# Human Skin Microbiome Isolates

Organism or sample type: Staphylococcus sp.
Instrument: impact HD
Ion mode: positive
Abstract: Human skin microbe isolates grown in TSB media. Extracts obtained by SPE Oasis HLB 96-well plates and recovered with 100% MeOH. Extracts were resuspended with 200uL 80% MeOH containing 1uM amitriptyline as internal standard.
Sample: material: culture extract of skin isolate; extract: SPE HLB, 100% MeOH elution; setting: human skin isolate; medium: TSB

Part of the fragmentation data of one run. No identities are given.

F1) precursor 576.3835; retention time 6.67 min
- w [<10%]: 569.3110, 485.3428, 421.2327, 333.1768, 188.0816, 177.0879, 166.0655, 144.0497, 133.0580, 89.0239
- s [>30%]: 576.3824

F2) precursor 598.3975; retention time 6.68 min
- w [<10%]: 596.5984, 595.2926, 422.2413, 421.2406, 377.2086, 312.3116, 311.2849, 221.1207, 210.0963, 188.0809, 177.0893, 166.0653, 144.0492, 133.0564, 89.0259, 85.0661, 71.0489
- s [>30%]: 598.3970

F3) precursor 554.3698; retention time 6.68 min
- w [<10%]: 552.6339, 551.6258, 551.5028, 525.2802, 419.2148, 377.2145, 356.0599, 333.1782, 284.9973, 265.1511, 229.1366, 223.0436, 221.1206, 211.1271, 188.0822, 183.1263, 177.0875, 166.0667, 144.0508, 133.0567, 89.0256
- s [>30%]: 554.3691

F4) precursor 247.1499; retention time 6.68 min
- w [<10%]: 165.0934, 107.0270
- m [10-30%]: 154.0490, 148.0598, 120.0507
- s [>30%]: 124.0572

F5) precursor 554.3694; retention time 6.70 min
- w [<10%]: 552.5103, 551.6290, 551.5013, 525.2851, 457.3102, 421.2302, 377.2077, 355.0570, 333.1791, 289.1451, 244.1116, 229.1362, 223.0471, 211.1239, 188.0809, 183.1260, 177.0893, 166.0647, 144.0496, 133.0581, 89.0238
- s [>30%]: 554.3690

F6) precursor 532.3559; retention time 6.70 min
- w [<10%]: 530.3359, 525.2831, 495.2927, 473.3123, 418.2433, 417.2441, 377.1879, 282.2671, 188.0792, 177.0893, 167.0693, 166.0657, 162.8800, 144.0483, 133.0573, 89.0242
- s [>30%]: 532.3551

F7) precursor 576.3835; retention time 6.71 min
- w [<10%]: 573.4518, 569.3053, 421.2479, 333.1723, 265.1461, 210.0956, 177.0877, 166.0644, 144.0490, 133.0575, 89.0230
- s [>30%]: 576.3823

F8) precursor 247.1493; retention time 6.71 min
- w [<10%]: 125.0590, 107.0286, 98.0257
- m [10-30%]: 165.0886, 154.0499, 148.0602, 120.0507
- s [>30%]: 124.0570

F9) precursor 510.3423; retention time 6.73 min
- w [<10%]: 481.2591, 465.2144, 421.2301, 377.2070, 331.1608, 299.2487, 289.1505, 283.2494, 271.2117, 261.1246, 256.2467, 221.1163, 188.0802, 177.0911, 144.0511, 133.0582, 105.0376, 97.0672, 89.0252
- s [>30%]: 510.3414

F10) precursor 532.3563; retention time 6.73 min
- w [<10%]: 525.2845, 496.2914, 495.2961, 481.2592, 473.3141, 418.2487, 417.2486, 363.1628, 362.1894, 361.1838, 282.2627, 177.0875, 166.0656, 144.0494, 133.0574, 89.0244
- s [>30%]: 532.3565

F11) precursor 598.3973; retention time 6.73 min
- w [<10%]: 596.6021, 595.5623, 569.3137, 558.0104, 502.3395, 469.3499, 421.2348, 417.2480, 361.1820, 333.1770, 312.3118, 311.2886, 299.2454, 289.1517, 221.1169, 188.0812, 177.0919, 166.0655, 144.0508, 133.0576, 89.0256
- s [>30%]: 598.3965

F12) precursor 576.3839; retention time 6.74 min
- w [<10%]: 574.5416, 573.1477, 570.3190, 569.3188, 421.2321, 419.2343, 377.2041, 364.1903, 333.1736, 199.0705, 177.0892, 166.0647, 144.0500, 133.0580, 111.0848, 89.0234
- s [>30%]: 576.3823
